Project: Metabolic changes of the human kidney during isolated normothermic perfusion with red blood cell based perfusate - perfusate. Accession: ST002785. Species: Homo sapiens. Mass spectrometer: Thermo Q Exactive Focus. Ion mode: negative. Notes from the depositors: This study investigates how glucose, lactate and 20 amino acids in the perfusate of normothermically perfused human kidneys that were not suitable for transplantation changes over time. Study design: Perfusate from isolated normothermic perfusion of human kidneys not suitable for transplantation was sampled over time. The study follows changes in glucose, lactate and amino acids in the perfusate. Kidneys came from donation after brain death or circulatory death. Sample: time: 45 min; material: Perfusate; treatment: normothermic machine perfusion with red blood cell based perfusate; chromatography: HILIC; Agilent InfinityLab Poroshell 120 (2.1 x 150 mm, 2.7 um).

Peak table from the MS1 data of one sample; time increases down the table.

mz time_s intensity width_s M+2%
111.020 1326 1.0e5 187 -
96.977 1329 1.2e5 16 -
257.939 1330 3.6e4 117 -
118.927 1332 8.4e4 229 -
123.022 1332 3.5e4 42 -
205.160 1332 1.8e5 170 -
194.856 1337 4.1e4 99 -
215.138 1344 3.7e4 119 -
248.973 1347 2.1e5 167 -
169.834 1347 7.5e4 104 -
140.986 1347 4.2e4 28 -
161.108 1348 8.8e4 139 -
243.899 1348 8.7e4 91 -
116.010 1349 5.1e4 115 -
118.005 1349 4.0e4 152 -
96.977 1350 1.2e5 8 -
123.989 1350 6.6e4 223 -
114.934 1351 1.3e5 244 -
198.954 1351 6.5e4 146 -
96.977 1353 1.2e5 7 -
172.088 1353 9.1e4 170 -
333.132 1356 3.3e4 88 -
160.954 1358 7.3e4 132 -
175.124 1359 5.9e4 122 -
101.061 1359 1.0e5 170 -
176.984 1359 9.4e4 252 -
167.837 1359 7.0e4 101 -
132.900 1359 6.7e4 93 -
201.123 1359 6.3e4 170 -
146.025 1359 5.4e4 136 -
148.096 1360 8.9e4 125 -
311.168 1360 7.6e4 140 -
145.077 1361 1.0e5 146 -
371.055 1361 3.4e4 42 -
298.913 1361 3.4e4 72 -
275.935 1361 3.3e4 88 -
253.217 1362 1.2e5 125 -
217.854 1362 9.7e4 91 -
199.170 1362 7.5e4 270 -
325.184 1362 7.2e4 139 -
209.130 1362 4.0e4 76 -
276.932 1362 1.2e5 119 -
339.200 1362 5.2e4 109 -
241.217 1363 1.1e5 140 -
183.097 1363 7.0e4 96 -
357.937 1363 4.7e4 48 -
141.924 1363 4.0e4 90 -
214.071 1364 2.3e5 220 -
126.905 1364 3.7e4 130 -
187.107 1364 1.9e5 170 -
269.249 1365 5.9e4 117 -
96.986 1366 7.9e4 152 -
257.240 1367 3.9e4 134 -
96.977 1367 1.1e5 5 -
180.078 1367 4.2e4 115 -
140.986 1367 3.9e4 8 -
294.831 1367 3.4e4 81 -
227.202 1368 2.0e5 152 -
281.249 1368 1.5e5 119 -
322.055 1368 1.5e5 161 -
81.046 1368 1.0e5 118 -
131.061 1368 3.7e4 116 -
189.140 1369 8.6e4 125 -
192.078 1369 3.6e4 122 -
206.942 1369 2.4e5 152 -
214.859 1369 5.3e4 76 -
235.120 1369 4.6e4 90 -
284.268 1370 2.5e5 131 -
129.092 1370 6.6e4 240 -
194.093 1370 4.4e4 113 -
134.865 1371 7.4e4 112 -
83.033 1372 1.1e5 155 -
96.977 1372 1.0e5 3 -
248.080 1372 3.5e4 33 -
258.921 1373 4.0e4 97 -
245.895 1373 3.9e4 84 -
132.868 1375 1.5e5 120 -
96.977 1375 1.1e5 8 -
159.075 1375 5.7e4 135 -
171.831 1375 4.1e4 103 -
214.047 1375 3.9e4 165 -
135.093 1376 9.0e4 95 -
161.914 1377 1.3e5 109 -
158.956 1377 7.5e4 132 -
137.892 1377 3.3e4 84 -
101.981 1377 3.2e4 70 -
135.895 1379 1.4e5 102 -
137.072 1379 4.6e4 109 -
196.853 1379 3.7e4 104 -
194.939 1379 3.3e4 62 -
87.045 1379 8.9e4 184 -
119.061 1379 6.8e4 150 -
270.088 1379 6.5e4 142 -
319.152 1379 3.9e4 97 -
339.927 1379 3.4e4 88 -
150.075 1379 3.3e4 110 -
134.080 1379 3.2e4 119 -
214.135 1380 2.7e5 170 -
123.056 1380 2.1e5 132 -
349.074 1380 1.8e5 139 -
221.104 1380 1.7e5 119 -
210.088 1380 1.3e5 113 -
158.939 1380 1.1e5 298 -
394.868 1380 3.5e4 74 -
146.966 1380 2.6e5 59 -
84.009 1380 1.1e5 150 -
151.051 1380 1.5e5 144 -
86.000 1380 1.0e5 165 -
160.935 1380 5.0e4 56 -
140.986 1380 4.2e4 8 -
164.091 1380 4.1e4 121 -
232.925 1382 5.8e4 2 -
96.977 1392 4.4e4 10 -
322.055 1399 1.4e5 22 -
324.052 1399 5.2e4 21 -
232.925 1404 7.3e4 2 -
232.979 1404 3.6e4 2 -
96.977 1404 5.9e4 12 -
114.936 1405 3.4e4 9 -
133.066 1405 1.2e5 13 -
86.000 1406 1.1e5 9 -
350.077 1406 3.6e4 9 -
106.041 1407 3.3e4 10 -
316.779 1407 6.9e4 7 13
118.927 1408 1.6e5 8 -
162.914 1408 6.4e4 8 -
115.921 1408 6.2e4 8 -
405.015 1408 4.4e4 8 -
234.820 1408 3.6e4 7 -
221.874 1408 3.2e4 7 -
214.859 1408 1.2e5 8 -
118.933 1408 4.3e4 9 -
156.921 1408 4.1e4 9 -
294.831 1409 2.5e5 7 9
201.906 1409 9.3e4 8 -
96.977 1409 7.2e4 4 -
83.025 1409 6.5e4 9 -
243.899 1409 5.5e4 8 -
220.179 1409 3.4e4 21 -
404.014 1409 1.9e5 9 -
95.980 1409 1.2e5 22 -
187.051 1409 9.6e4 23 -
218.852 1409 6.7e4 8 -
316.890 1409 5.5e4 9 -
394.867 1409 5.2e4 9 -
217.854 1410 2.9e5 8 -
219.175 1410 2.1e5 24 -
76.970 1410 1.0e5 21 -
96.970 1410 9.7e4 21 -
272.883 1410 8.4e4 11 -
96.977 1410 8.3e4 2 -
81.046 1410 7.8e4 18 -
112.986 1410 6.5e4 11 -
192.911 1410 5.2e4 11 -
357.937 1410 4.4e4 11 -
101.981 1410 3.5e4 9 -
147.093 1410 3.1e5 10 -
149.108 1410 2.8e5 13 -
114.934 1410 2.4e5 8 -
158.072 1410 2.1e5 9 -
135.895 1410 1.8e5 7 -
195.906 1410 1.7e5 11 -
229.051 1410 1.7e5 2 -
163.088 1410 1.6e5 11 -
149.072 1410 1.5e5 13 -
200.119 1410 1.5e5 9 -
109.041 1410 1.4e5 10 -
138.013 1410 1.4e5 9 -
137.024 1410 1.3e5 2 -
132.900 1410 1.1e5 7 -
133.077 1410 1.1e5 11 -
205.160 1410 1.1e5 15 -
158.939 1410 9.6e4 8 -
160.935 1410 9.1e4 8 -
123.056 1410 8.5e4 9 -
152.035 1410 7.9e4 25 -
214.135 1410 7.4e4 9 -
151.051 1410 7.0e4 14 -
123.902 1410 4.8e4 10 -
84.009 1410 4.6e4 13 -
137.892 1410 4.2e4 7 -
123.989 1410 4.1e4 9 -
145.077 1410 3.8e4 10 -
196.903 1410 3.7e4 11 -
159.939 1410 3.6e4 8 -
86.025 1410 3.6e4 7 -
141.924 1410 3.3e4 4 -
143.916 1410 3.3e4 8 -
305.082 1411 2.9e5 1 5
151.040 1411 2.3e5 1 -
197.061 1411 8.1e4 1 -
397.108 1411 5.9e4 2 -
289.087 1411 5.8e4 1 -
243.067 1411 4.7e4 1 -
227.072 1411 4.6e4 1 -
381.113 1411 4.6e4 2 -
149.061 1411 4.3e4 2 -
163.040 1411 3.8e4 1 -
172.958 1414 8.6e4 3 -
166.054 1414 3.8e4 3 -
155.002 1423 2.3e5 26 -
283.264 1432 8.0e4 33 -
133.066 1434 7.3e4 26 -
244.897 1437 1.4e5 23 -
146.966 1437 1.2e5 29 -
161.914 1437 6.1e4 30 -
245.895 1442 2.2e5 20 14
349.074 1442 1.1e5 29 -
124.984 1449 3.4e4 15 -
133.066 1453 6.0e4 3 -
248.894 1459 4.9e4 2 -
248.973 1460 2.8e5 2 -
155.002 1461 1.2e5 3 -
146.966 1461 5.6e4 4 -
243.900 1463 2.9e5 2 -
245.895 1463 1.2e5 2 -
133.066 1463 8.0e4 8 -
244.897 1463 6.7e4 2 -
245.895 1471 1.3e5 3 -
244.897 1471 6.6e4 3 -
155.002 1471 5.7e4 2 -
255.233 1471 4.6e4 4 -
245.895 1481 2.3e5 2 15
212.075 1481 2.0e5 2 4
244.897 1481 1.1e5 2 -
255.233 1481 7.1e4 2 -
349.074 1481 5.3e4 2 7
283.264 1481 4.6e4 2 -
146.966 1481 4.3e4 2 -
346.099 1481 3.7e4 2 -
243.899 1485 2.9e5 2 -
245.895 1485 1.1e5 2 -
212.075 1485 1.0e5 2 5
155.002 1485 6.8e4 2 -
244.897 1485 6.1e4 2 -
255.233 1485 3.8e4 2 -
245.895 1489 1.7e5 2 -
212.075 1489 1.4e5 3 3
244.897 1489 8.9e4 2 6
255.233 1489 5.2e4 3 -
349.074 1489 4.9e4 2 -
283.264 1489 3.6e4 3 -
245.895 1495 2.3e5 2 -
212.075 1495 2.1e5 2 4
244.897 1495 1.5e5 2 -
255.233 1495 8.7e4 2 -
349.074 1495 6.6e4 2 5
283.264 1495 4.9e4 2 -
346.099 1495 3.8e4 2 -
